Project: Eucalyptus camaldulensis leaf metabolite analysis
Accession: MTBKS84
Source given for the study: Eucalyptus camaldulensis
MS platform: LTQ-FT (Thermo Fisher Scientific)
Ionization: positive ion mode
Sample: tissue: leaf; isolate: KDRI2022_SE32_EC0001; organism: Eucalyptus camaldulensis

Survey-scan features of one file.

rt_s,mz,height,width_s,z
1511,815.303,2.1e4,7,1
1513,227.128,7.2e4,6,1
1513,389.181,5.4e4,11,-
1513,799.294,4.2e4,7,1
1513,794.339,3.1e4,9,1
1513,799.322,3.1e4,6,1
1513,406.201,3.0e4,14,-
1513,777.355,2.8e4,7,1
1513,227.124,2.7e4,9,-
1513,997.457,2.3e4,12,1
1513,794.367,2.2e4,6,1
1514,899.319,4.0e4,12,1
1514,273.092,3.5e4,6,-
1514,661.272,3.1e4,8,1
1514,894.364,2.6e4,11,1
1514,544.200,2.0e4,9,-
1514,705.237,1.8e4,11,-
1514,699.185,1.2e4,6,-
1514,430.229,1.1e4,6,-
1514,350.113,1.1e4,9,-
1516,227.129,4.2e4,9,-
1516,683.254,2.8e4,8,-
1516,512.147,2.3e4,18,-
1516,464.214,1.4e4,12,-
1516,568.251,1.2e4,8,-
1518,584.257,1.1e4,6,-
1519,589.213,1.4e4,6,-
1521,308.001,5.7e4,68,1
1521,273.092,5.0e4,6,-
1521,583.135,3.0e4,11,1
1521,855.227,2.9e4,9,1
1521,589.152,2.6e4,11,-
1521,624.161,2.4e4,9,1
1521,434.124,1.6e4,11,-
1521,501.196,1.6e4,12,-
1521,351.105,1.4e4,8,-
1521,346.150,1.4e4,13,-
1521,612.210,1.1e4,15,-
1521,496.240,1.1e4,14,-
1522,409.184,4.5e4,11,1
1522,404.229,4.4e4,11,1
1522,378.025,2.9e4,30,-
1522,393.098,2.0e4,15,-
1522,380.022,1.3e4,155,-
1522,610.212,1.2e4,40,-
1522,314.124,1.2e4,14,-
1524,333.191,4.5e4,6,-
1524,377.042,3.7e4,22,1
1524,404.156,2.6e4,12,-
1524,473.200,2.3e4,9,-
1524,311.995,1.9e4,70,-
1524,609.272,1.7e4,81,-
1524,489.231,1.5e4,10,-
1524,468.244,1.5e4,10,-
1524,439.103,1.4e4,14,-
1524,627.264,1.3e4,7,-
1524,451.218,1.2e4,7,-
1525,463.216,5.2e4,12,1
1525,484.276,2.4e4,10,-
1525,458.260,2.2e4,12,-
1526,441.234,5.1e4,10,1
1526,350.218,1.6e4,10,-
1526,331.137,1.6e4,6,-
1526,409.111,1.3e4,12,-
1528,333.191,5.8e4,8,1
1528,329.159,2.3e4,4,-
1528,605.221,1.4e4,10,-
1528,333.183,1.2e4,11,-
1528,395.095,1.2e4,7,-
1528,641.243,1.2e4,6,-
1529,235.177,3.5e4,29,-
1529,369.142,2.7e4,6,1
1529,657.208,1.8e4,11,-
1529,271.188,1.7e4,26,-
1529,469.168,1.6e4,9,-
1529,364.202,1.6e4,10,-
1531,452.228,3.5e4,10,-
1531,369.157,2.6e4,12,-
1531,364.188,2.4e4,8,-
1531,347.162,2.2e4,10,-
1531,369.147,1.1e4,7,-
1531,347.175,1.1e4,14,-
1533,329.160,4.5e4,10,-
1533,710.361,3.6e4,8,-
1533,293.120,3.2e4,7,-
1533,723.248,2.1e4,15,-
1533,311.149,1.8e4,14,-
1533,715.281,1.4e4,7,-
1534,828.425,6.4e4,12,1
1534,657.289,3.8e4,10,2
1534,833.333,2.9e4,8,1
1534,833.364,2.2e4,12,-
1534,828.378,1.6e4,12,-
1536,718.294,1.2e4,16,-
1538,929.462,7.5e4,8,1
1538,716.321,7.0e4,12,2
1538,948.435,6.4e4,8,2
1538,951.382,6.0e4,8,1
1538,893.370,3.8e4,8,2
1538,946.427,3.0e4,8,-
1538,721.390,3.0e4,12,-
1538,597.276,2.5e4,8,-
1538,609.295,2.4e4,60,-
1538,1125.984,2.1e4,8,-
1538,836.341,2.0e4,8,-
1538,843.456,1.8e4,29,-
1538,716.286,1.6e4,13,-
1538,1102.703,1.6e4,89,-
1540,377.085,7.7e4,12,-
1540,841.263,6.0e4,8,1
1540,661.256,5.1e4,8,2
1540,293.120,5.0e4,16,2
1540,471.184,4.7e4,8,-
1540,836.309,2.9e4,8,-
1540,1118.726,2.7e4,75,1
1540,499.193,2.5e4,8,-
1540,482.250,2.4e4,12,-
1540,549.186,2.2e4,17,-
1540,355.094,2.0e4,10,-
1540,372.119,1.9e4,10,-
1540,487.192,1.8e4,14,-
1540,465.207,1.7e4,12,-
1540,611.289,1.7e4,56,-
1540,952.427,1.5e4,10,-
1540,249.206,1.5e4,14,-
1540,482.232,1.4e4,10,-
1540,482.274,1.4e4,12,-
1540,540.613,1.2e4,29,-
1540,381.036,1.1e4,62,-
1543,429.142,3.0e4,10,-
1543,555.204,1.1e4,16,-
1545,355.103,6.5e4,16,-
1545,309.998,4.1e4,39,-
1545,377.075,1.2e4,12,-
1548,472.179,2.6e4,10,-
1548,579.206,1.6e4,6,-
1548,564.229,1.4e4,11,-
1548,391.233,1.2e4,6,-
1550,501.198,2.9e4,10,-
1551,410.187,4.7e4,6,-
1551,518.224,1.6e4,10,-
1553,517.226,2.1e4,15,-
1553,512.271,1.2e4,8,-
1553,254.104,1.1e4,8,-
1555,409.190,4.4e4,15,1
1555,404.217,2.7e4,16,-
1555,404.234,2.7e4,8,-
1555,755.348,1.8e4,19,-
1555,495.244,1.5e4,10,-
1556,207.138,2.0e4,11,-
1556,799.375,1.8e4,8,-
1558,795.336,7.2e4,11,1
1558,409.172,6.4e4,15,1
1558,795.364,5.7e4,11,1
1558,377.042,3.6e4,25,-
1558,995.478,3.3e4,13,1
1558,790.381,3.2e4,11,1
1558,557.185,2.8e4,11,-
1558,643.357,2.6e4,16,-
1558,694.221,2.0e4,16,-
1558,699.176,1.9e4,16,-
1558,677.194,1.6e4,14,-
1558,477.172,1.2e4,10,-
1559,471.133,5.1e4,13,1
1559,406.175,4.2e4,11,2
1559,852.389,4.0e4,8,-
1559,599.273,3.8e4,8,2
1559,466.177,3.3e4,9,-
1559,773.356,3.3e4,11,1
1559,943.381,3.2e4,8,-
1559,835.361,3.0e4,8,-
1559,408.223,2.6e4,9,-
1559,444.208,2.5e4,13,-
1559,790.409,2.4e4,9,-
1559,857.293,2.1e4,9,-
1559,472.203,2.1e4,15,-
1559,741.369,2.0e4,11,-
1559,477.159,1.3e4,13,-
1559,449.163,1.3e4,16,-
1561,387.196,7.6e4,13,-
1561,225.149,1.2e4,15,-
1561,535.183,1.2e4,13,-
1561,849.376,1.1e4,13,-
1563,472.151,6.8e4,5,-
1563,791.327,2.0e4,8,-
1563,473.191,1.7e4,8,-
1563,436.291,1.4e4,10,-
1564,791.369,7.5e4,10,1
1564,538.250,4.4e4,10,-
1564,786.414,3.7e4,10,1
1564,377.042,2.9e4,6,-
1564,236.184,2.3e4,21,-
1564,404.170,2.2e4,6,-
1564,369.191,1.7e4,13,-
1566,463.216,3.9e4,8,-
1566,543.206,3.2e4,10,-
1566,503.213,2.6e4,8,-
1566,787.359,2.5e4,9,-
1566,757.364,1.8e4,7,-
1568,782.404,1.5e4,9,-
